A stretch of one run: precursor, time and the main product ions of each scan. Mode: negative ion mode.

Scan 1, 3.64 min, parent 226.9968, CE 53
71.349, 79; 91.311, 82; 91.991, 100; 102.470, 85; 107.215, 77; 199.167, 83

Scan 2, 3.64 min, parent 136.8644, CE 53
68.675, 17; 77.754, 18; 91.991, 29; 104.879, 17; 136.864, 100

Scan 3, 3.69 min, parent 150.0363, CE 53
78.937, 75; 80.953, 74; 106.006, 100

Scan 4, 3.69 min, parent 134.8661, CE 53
53.967, 5; 69.067, 5; 89.025, 12; 91.991, 12; 92.026, 21; 99.927, 11; 105.138, 6; 115.057, 6; 134.867, 100

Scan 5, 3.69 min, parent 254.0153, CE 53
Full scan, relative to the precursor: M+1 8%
50.526, 5; 61.722, 7; 61.988, 100; 74.657, 7; 91.991, 8; 173.307, 7; 222.641, 7

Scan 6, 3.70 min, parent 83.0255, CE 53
51.186, 8; 77.737, 10; 83.025, 100

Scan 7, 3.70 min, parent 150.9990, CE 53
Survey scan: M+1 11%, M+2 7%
54.961, 76; 61.910, 67; 63.922, 72; 73.044, 68; 74.004, 100; 91.993, 99

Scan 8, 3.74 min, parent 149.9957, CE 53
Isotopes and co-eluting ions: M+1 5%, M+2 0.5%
52.958, 18; 91.991, 44; 106.006, 38; 130.947, 19; 149.996, 100

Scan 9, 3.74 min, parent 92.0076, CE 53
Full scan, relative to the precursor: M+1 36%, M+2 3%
52.042, 88; 69.077, 100; 69.554, 99; 74.661, 98

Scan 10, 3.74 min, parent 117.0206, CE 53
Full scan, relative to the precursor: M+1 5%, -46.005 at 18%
73.030, 100; 78.051, 9; 91.992, 38; 117.021, 28

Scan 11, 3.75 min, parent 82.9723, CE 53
52.320, 75; 54.057, 68; 60.320, 100; 63.435, 86; 71.740, 85; 72.363, 85; 79.551, 90

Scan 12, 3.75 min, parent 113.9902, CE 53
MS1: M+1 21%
68.996, 100; 69.999, 97; 74.886, 27; 91.992, 49

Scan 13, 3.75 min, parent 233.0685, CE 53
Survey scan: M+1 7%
79.943, 18; 79.958, 100; 80.966, 84; 82.919, 19; 91.991, 45; 123.965, 21; 147.924, 18; 221.946, 22

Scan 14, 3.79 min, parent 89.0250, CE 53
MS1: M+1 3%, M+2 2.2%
56.982, 1; 71.014, 4; 87.009, 2; 89.025, 100

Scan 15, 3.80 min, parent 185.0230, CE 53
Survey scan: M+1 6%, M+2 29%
63.405, 20; 68.996, 100; 70.858, 20; 86.301, 20; 101.185, 20; 108.558, 21; 111.055, 18; 129.195, 18; 143.356, 21; 148.028, 20

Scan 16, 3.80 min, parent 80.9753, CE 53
79.573, 100

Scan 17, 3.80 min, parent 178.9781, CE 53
73.074, 20; 77.074, 25; 84.991, 100; 85.873, 22; 91.988, 33; 91.993, 31; 105.853, 23; 120.046, 23

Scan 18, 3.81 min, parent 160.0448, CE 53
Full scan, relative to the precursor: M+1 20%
50.573, 52; 52.126, 55; 52.157, 52; 60.810, 61; 78.212, 60; 86.723, 62; 90.541, 63; 91.990, 100; 108.752, 78; 125.625, 63

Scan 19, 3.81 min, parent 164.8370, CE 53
59.030, 45; 87.952, 48; 91.991, 100; 127.058, 58

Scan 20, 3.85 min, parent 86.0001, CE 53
53.040, 4; 54.697, 4; 74.234, 4; 86.000, 100

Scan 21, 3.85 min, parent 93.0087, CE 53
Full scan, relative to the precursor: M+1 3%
64.007, 24; 65.015, 87; 65.999, 38; 93.010, 100

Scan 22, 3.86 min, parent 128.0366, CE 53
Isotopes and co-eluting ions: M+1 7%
56.011, 30; 71.117, 29; 91.991, 57; 104.605, 33; 128.037, 100

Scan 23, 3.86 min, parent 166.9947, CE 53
50.208, 16; 50.694, 16; 51.349, 14; 58.286, 18; 68.996, 100; 78.471, 17; 91.139, 19; 91.992, 42; 96.614, 18

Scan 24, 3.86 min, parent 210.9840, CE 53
68.996, 56; 80.965, 79; 91.991, 100; 99.015, 46; 105.003, 58; 118.065, 54; 133.067, 56; 167.984, 56

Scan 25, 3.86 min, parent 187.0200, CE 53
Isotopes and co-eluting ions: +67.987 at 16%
83.243, 55; 84.791, 63; 86.696, 57; 91.458, 68; 91.989, 100; 91.994, 73; 108.483, 66; 136.629, 66; 148.986, 60; 181.469, 63

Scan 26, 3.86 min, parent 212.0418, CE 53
61.988, 100; 72.009, 17; 91.990, 34; 159.057, 17; 161.820, 18; 174.205, 16

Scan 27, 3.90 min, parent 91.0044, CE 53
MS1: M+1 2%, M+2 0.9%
69.332, 100; 74.181, 92

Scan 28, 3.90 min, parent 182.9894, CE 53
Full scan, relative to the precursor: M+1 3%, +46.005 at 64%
68.996, 100; 112.987, 27

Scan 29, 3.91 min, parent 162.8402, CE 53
60.523, 39; 63.018, 44; 63.374, 47; 72.822, 43; 79.908, 40; 86.718, 47; 101.618, 46; 110.423, 47; 127.634, 42; 162.840, 100

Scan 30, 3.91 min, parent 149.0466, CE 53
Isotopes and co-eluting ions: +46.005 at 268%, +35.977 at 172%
51.660, 82; 59.014, 100; 64.169, 100; 66.864, 93; 68.385, 93

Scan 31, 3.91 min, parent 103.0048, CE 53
59.014, 100; 61.988, 45; 78.961, 43; 91.990, 55; 94.115, 43

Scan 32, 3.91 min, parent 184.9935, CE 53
52.390, 19; 65.133, 20; 67.388, 20; 68.996, 100; 82.563, 21; 114.991, 28; 123.850, 22; 144.414, 19; 153.584, 23

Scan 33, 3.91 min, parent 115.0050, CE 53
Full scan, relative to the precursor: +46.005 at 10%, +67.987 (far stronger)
53.430, 36; 56.374, 34; 72.250, 37; 74.749, 38; 91.988, 80; 91.994, 100

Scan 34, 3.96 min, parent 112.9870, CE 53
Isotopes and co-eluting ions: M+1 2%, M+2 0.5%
68.996, 100; 112.987, 4

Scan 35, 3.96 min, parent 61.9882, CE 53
61.988, 100

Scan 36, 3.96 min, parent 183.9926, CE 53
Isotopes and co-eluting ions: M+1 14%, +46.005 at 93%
68.996, 100; 69.999, 52; 91.989, 11; 91.995, 6; 112.987, 11; 113.990, 22

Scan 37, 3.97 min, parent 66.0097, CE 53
60.063, 1; 66.010, 100

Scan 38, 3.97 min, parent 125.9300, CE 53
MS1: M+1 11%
51.621, 24; 54.213, 24; 91.988, 56; 91.994, 100; 125.930, 68

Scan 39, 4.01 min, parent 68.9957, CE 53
50.604, 100; 53.799, 87; 56.206, 89; 56.382, 100; 62.653, 82; 63.937, 81

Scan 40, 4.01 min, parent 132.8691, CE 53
53.974, 5; 68.996, 100; 91.992, 6; 112.987, 14; 131.145, 8; 132.869, 94

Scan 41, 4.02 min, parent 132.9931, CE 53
68.996, 100; 91.994, 18; 112.987, 16; 115.070, 6

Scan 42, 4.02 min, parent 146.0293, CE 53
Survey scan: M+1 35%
55.551, 28; 71.912, 31; 76.710, 28; 86.721, 39; 91.989, 100; 91.995, 64; 104.631, 29; 115.779, 31

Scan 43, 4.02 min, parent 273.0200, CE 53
68.996, 100; 89.025, 36; 91.989, 46; 149.992, 36; 160.083, 27

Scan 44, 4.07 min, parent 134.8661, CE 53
63.076, 6; 89.025, 10; 91.992, 12; 134.867, 100

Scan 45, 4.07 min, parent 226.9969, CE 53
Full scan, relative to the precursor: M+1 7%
50.009, 65; 51.633, 65; 55.250, 67; 63.762, 76; 73.185, 100; 85.909, 74; 111.383, 83; 136.798, 97; 211.557, 77

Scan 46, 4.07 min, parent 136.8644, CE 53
68.687, 15; 71.369, 18; 91.992, 33; 100.403, 17; 129.656, 22; 136.864, 100

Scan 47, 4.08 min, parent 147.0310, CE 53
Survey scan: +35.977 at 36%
51.549, 78; 57.679, 77; 62.454, 88; 64.792, 100; 73.370, 80; 91.995, 98; 98.686, 92; 121.314, 95; 127.293, 93

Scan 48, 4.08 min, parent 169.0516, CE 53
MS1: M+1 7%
58.075, 36; 91.991, 100; 106.936, 44; 127.877, 39

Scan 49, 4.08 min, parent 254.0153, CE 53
61.988, 100; 80.001, 17; 91.990, 32; 145.929, 15

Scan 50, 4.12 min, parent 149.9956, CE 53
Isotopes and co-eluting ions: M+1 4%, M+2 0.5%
57.798, 15; 93.530, 19; 101.806, 16; 106.006, 50; 124.361, 16; 135.636, 16; 137.808, 21; 142.347, 17; 149.996, 100

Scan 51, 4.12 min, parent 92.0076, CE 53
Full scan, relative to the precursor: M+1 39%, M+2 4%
52.812, 76; 56.273, 73; 57.241, 72; 86.710, 100; 86.716, 96

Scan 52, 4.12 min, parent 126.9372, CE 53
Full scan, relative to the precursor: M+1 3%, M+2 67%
64.204, 7; 64.759, 7; 66.129, 6; 70.108, 6; 79.333, 7; 82.947, 100; 101.920, 7; 102.355, 7

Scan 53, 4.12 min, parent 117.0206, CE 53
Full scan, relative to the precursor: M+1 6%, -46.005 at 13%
73.030, 100; 91.990, 46; 99.926, 13; 117.021, 26

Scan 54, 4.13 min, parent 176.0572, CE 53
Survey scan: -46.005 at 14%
52.798, 80; 55.173, 80; 66.576, 78; 71.710, 94; 102.764, 81; 117.928, 96; 123.673, 92; 137.312, 85; 166.360, 100; 174.494, 97

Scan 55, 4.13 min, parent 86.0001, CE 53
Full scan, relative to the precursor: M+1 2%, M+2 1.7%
50.577, 97; 52.685, 81; 55.768, 83; 58.539, 100; 60.749, 91

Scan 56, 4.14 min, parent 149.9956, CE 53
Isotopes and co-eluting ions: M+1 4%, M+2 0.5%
52.113, 52; 73.296, 51; 79.424, 57; 91.991, 100; 123.334, 58; 132.921, 62; 137.927, 63

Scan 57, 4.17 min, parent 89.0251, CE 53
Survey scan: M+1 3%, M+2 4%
62.052, 1; 71.014, 4; 77.060, 2; 87.009, 2; 89.025, 100

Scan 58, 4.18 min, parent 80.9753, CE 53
51.402, 84; 71.358, 100

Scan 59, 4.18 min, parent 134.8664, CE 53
89.025, 16; 91.992, 8; 92.026, 11; 99.927, 20; 126.960, 6; 134.867, 100

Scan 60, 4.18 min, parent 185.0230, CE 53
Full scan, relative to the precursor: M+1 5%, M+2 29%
68.996, 100; 69.999, 16; 73.876, 13; 89.917, 15; 91.992, 27; 114.991, 18

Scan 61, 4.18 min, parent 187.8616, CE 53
56.939, 28; 57.997, 27; 61.988, 100; 91.992, 66; 141.869, 80; 159.880, 55

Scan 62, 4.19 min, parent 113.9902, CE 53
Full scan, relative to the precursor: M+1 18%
59.970, 20; 68.996, 100; 69.999, 71; 110.018, 28

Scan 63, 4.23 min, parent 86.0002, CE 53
51.591, 4; 52.693, 4; 53.480, 3; 59.581, 4; 69.205, 4; 86.000, 100

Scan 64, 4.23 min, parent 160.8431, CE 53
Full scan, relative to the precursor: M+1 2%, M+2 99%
55.877, 18; 58.434, 18; 64.695, 20; 69.718, 16; 74.318, 18; 78.972, 19; 84.224, 18; 91.992, 100; 134.214, 19; 160.844, 95

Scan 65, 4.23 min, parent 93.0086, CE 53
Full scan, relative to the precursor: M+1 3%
64.007, 35; 65.015, 100; 65.999, 36; 93.010, 87

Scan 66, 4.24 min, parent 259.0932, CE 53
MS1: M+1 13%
55.917, 33; 56.930, 36; 58.030, 48; 87.057, 68; 91.991, 100; 102.057, 51; 129.105, 57; 259.093, 76

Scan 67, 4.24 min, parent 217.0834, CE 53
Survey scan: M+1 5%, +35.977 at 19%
51.975, 30; 58.030, 46; 101.073, 91; 113.073, 100

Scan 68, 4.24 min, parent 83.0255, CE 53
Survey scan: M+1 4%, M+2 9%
50.591, 7; 53.122, 7; 58.853, 8; 69.631, 7; 76.635, 10; 83.025, 100

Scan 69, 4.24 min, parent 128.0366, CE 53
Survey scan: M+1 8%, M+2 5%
64.207, 53; 69.846, 49; 71.666, 52; 74.430, 48; 75.800, 52; 76.031, 50; 92.778, 49; 96.936, 50; 128.037, 100

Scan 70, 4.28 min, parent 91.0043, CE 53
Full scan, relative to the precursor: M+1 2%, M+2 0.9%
50.710, 94; 53.176, 100; 67.618, 99

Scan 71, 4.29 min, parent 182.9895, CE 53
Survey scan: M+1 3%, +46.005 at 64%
68.996, 100; 112.987, 26

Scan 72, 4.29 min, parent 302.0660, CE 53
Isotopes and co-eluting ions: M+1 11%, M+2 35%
58.991, 17; 79.000, 30; 91.992, 100; 114.042, 22; 125.156, 25; 128.154, 22; 163.845, 21

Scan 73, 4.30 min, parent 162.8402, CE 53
91.990, 77; 118.994, 53; 158.100, 37; 162.841, 100

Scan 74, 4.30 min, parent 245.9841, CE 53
61.988, 100; 62.576, 6; 73.211, 5; 76.808, 5; 91.990, 23; 116.617, 5; 121.233, 7

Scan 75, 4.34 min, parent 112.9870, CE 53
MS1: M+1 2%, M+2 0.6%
68.996, 100; 112.987, 3

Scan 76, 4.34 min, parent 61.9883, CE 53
61.988, 100

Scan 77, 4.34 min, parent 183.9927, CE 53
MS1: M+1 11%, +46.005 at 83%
68.996, 100; 69.999, 49; 91.991, 8; 112.987, 10; 113.990, 21; 131.032, 3; 145.911, 3; 158.817, 3

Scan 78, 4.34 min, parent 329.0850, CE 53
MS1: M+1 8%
61.988, 100; 91.993, 3

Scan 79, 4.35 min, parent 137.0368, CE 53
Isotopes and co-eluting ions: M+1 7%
65.999, 9; 66.035, 23; 93.047, 100; 99.927, 8

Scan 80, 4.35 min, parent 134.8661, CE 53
52.009, 5; 65.015, 22; 66.010, 14; 89.025, 11; 91.994, 11; 92.026, 49; 99.927, 13; 114.131, 7; 116.945, 6; 134.867, 100

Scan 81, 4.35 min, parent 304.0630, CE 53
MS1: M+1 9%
51.028, 38; 91.989, 100; 91.994, 80; 157.054, 47; 169.946, 45

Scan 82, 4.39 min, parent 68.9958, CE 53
50.851, 96; 57.404, 95; 64.586, 100; 64.720, 94; 65.886, 96

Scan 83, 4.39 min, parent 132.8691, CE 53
57.006, 5; 68.996, 100; 71.014, 7; 78.900, 5; 91.990, 6; 112.987, 20; 115.006, 7; 132.869, 75

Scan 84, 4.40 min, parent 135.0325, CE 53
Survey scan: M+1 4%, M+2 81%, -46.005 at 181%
65.015, 50; 66.010, 17; 89.025, 4; 91.990, 2; 92.026, 100; 99.927, 4; 106.030, 4; 107.037, 2; 133.016, 3; 135.033, 70

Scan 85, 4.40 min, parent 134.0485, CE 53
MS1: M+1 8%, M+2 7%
64.963, 20; 91.992, 100; 107.037, 46; 107.999, 25; 108.007, 22; 120.980, 21; 134.049, 94

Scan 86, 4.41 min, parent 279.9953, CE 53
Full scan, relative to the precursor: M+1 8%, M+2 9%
61.986, 15; 61.988, 68; 63.963, 23; 79.958, 100; 91.993, 22; 92.052, 45; 113.074, 19; 120.047, 47; 200.004, 35; 279.996, 26

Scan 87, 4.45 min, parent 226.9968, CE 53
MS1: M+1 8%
59.014, 38; 71.014, 100; 72.903, 30; 99.010, 32; 112.990, 65

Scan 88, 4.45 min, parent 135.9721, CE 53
65.014, 40; 66.010, 8; 66.018, 32; 78.902, 7; 80.966, 11; 92.026, 35; 93.024, 17; 93.030, 100; 135.972, 69

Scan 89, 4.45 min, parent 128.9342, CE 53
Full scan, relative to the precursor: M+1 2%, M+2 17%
60.998, 9; 84.944, 100; 91.992, 12; 127.171, 11

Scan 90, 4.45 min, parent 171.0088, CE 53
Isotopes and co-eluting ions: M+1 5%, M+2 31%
51.051, 7; 65.015, 22; 66.010, 13; 91.989, 10; 91.993, 12; 92.026, 100; 122.913, 8; 135.033, 66; 146.902, 8; 150.928, 8

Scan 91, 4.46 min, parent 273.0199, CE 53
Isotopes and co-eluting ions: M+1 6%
68.996, 100; 89.025, 35; 91.989, 12; 100.854, 8; 112.987, 17; 114.997, 8; 231.854, 9

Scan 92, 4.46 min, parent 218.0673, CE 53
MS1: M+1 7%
67.505, 52; 86.904, 89; 89.025, 67; 91.682, 57; 91.989, 100; 94.839, 64; 98.519, 62; 150.446, 79; 168.667, 75; 197.448, 72

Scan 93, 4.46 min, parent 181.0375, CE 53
65.014, 26; 66.010, 10; 76.971, 67; 79.958, 73; 91.988, 11; 91.994, 17; 92.026, 100; 120.962, 41; 135.032, 57; 162.973, 7

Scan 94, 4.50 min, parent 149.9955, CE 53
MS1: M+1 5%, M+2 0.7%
50.327, 13; 51.717, 14; 71.868, 13; 73.789, 14; 87.565, 13; 106.006, 21; 110.591, 15; 138.901, 14; 142.349, 16; 149.996, 100

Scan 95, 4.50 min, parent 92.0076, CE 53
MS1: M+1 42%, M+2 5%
52.783, 77; 54.553, 72; 60.928, 100

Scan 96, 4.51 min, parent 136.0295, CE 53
65.014, 30; 66.010, 11; 66.018, 27; 67.007, 3; 67.013, 7; 91.990, 6; 92.026, 35; 93.023, 24; 93.030, 100; 134.021, 4

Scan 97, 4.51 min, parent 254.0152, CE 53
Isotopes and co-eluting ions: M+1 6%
61.988, 100; 91.992, 7; 195.935, 4; 227.164, 4

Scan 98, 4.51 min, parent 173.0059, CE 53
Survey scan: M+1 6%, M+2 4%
52.733, 10; 58.432, 10; 65.015, 32; 77.289, 12; 84.421, 10; 90.757, 10; 92.026, 100; 135.033, 67; 142.776, 13

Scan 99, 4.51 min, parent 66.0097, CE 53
52.924, 1; 52.993, 1; 54.418, 1; 62.618, 1; 66.010, 100

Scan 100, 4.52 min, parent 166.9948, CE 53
53.973, 13; 68.996, 100; 91.990, 23; 164.821, 15

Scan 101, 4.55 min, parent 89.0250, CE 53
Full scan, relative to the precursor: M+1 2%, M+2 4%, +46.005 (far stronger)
71.014, 3; 75.913, 2; 89.025, 100

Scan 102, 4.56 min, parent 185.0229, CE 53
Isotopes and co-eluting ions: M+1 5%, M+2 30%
51.136, 17; 68.996, 100; 79.440, 17; 80.206, 14; 88.137, 18; 102.370, 18; 114.991, 23; 124.386, 17; 132.776, 17

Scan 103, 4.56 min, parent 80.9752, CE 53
50.960, 85; 53.913, 72; 53.992, 71; 54.934, 84; 60.083, 91; 61.054, 85; 69.994, 100; 71.085, 82; 75.060, 75

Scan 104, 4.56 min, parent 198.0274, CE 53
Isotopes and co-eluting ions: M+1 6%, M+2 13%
52.049, 4; 61.988, 100; 91.994, 4; 190.811, 4

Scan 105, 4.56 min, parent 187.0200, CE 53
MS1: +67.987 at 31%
50.929, 43; 53.801, 42; 91.993, 100

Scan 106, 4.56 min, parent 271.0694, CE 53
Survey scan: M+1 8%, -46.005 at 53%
65.015, 32; 66.009, 9; 77.014, 8; 91.992, 26; 92.026, 100; 105.133, 11; 135.033, 36; 160.852, 9

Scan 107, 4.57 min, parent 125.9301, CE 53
52.581, 21; 52.669, 19; 125.930, 100

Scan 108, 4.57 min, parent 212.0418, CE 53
50.545, 3; 54.410, 3; 61.988, 100; 75.364, 3; 91.994, 4; 104.214, 4; 106.734, 4; 128.754, 4; 186.087, 4; 192.251, 4

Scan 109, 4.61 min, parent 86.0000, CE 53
52.952, 4; 66.192, 5; 74.924, 5; 76.801, 6; 86.000, 100

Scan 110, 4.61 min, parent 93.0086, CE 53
54.080, 11; 65.015, 58; 65.998, 19; 93.010, 100

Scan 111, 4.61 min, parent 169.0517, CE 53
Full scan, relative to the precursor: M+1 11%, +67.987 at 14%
50.019, 39; 50.935, 42; 61.967, 39; 77.970, 57; 83.015, 96; 91.990, 100; 132.940, 53

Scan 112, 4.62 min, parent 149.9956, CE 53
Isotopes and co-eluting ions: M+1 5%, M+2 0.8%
55.436, 88; 66.206, 98; 68.502, 79; 89.932, 94; 90.185, 86; 91.991, 100; 96.475, 86; 101.337, 97

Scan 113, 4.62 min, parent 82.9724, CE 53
53.369, 82; 55.323, 97; 59.217, 100; 68.923, 82; 72.532, 93

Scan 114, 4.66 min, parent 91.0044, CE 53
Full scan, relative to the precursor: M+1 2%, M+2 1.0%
51.689, 82; 51.790, 85; 61.968, 92; 68.309, 91; 77.795, 95; 81.728, 100; 83.201, 98

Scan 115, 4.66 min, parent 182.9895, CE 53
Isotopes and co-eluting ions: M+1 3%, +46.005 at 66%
68.996, 100; 112.987, 26

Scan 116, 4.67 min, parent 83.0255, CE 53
54.895, 6; 54.979, 7; 61.054, 7; 83.026, 100

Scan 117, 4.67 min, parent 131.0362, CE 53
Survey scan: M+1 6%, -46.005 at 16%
54.211, 84; 58.413, 73; 61.028, 58; 86.941, 100; 91.993, 98

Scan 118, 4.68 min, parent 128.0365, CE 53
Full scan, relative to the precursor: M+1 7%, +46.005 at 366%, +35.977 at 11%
50.976, 29; 61.725, 34; 65.668, 31; 66.744, 39; 67.780, 33; 74.706, 43; 75.728, 39; 84.715, 43; 100.663, 39; 128.037, 100

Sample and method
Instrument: Thermo Q Exactive Orbitrap
Run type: pooled QC
Run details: sample source: Quality Control; treatment group: Quality Control; chromatography: HILIC; Merck SeQuant ZIC-HILIC (150 x 2.1 mm, 5 µm); material: Duodenum
Data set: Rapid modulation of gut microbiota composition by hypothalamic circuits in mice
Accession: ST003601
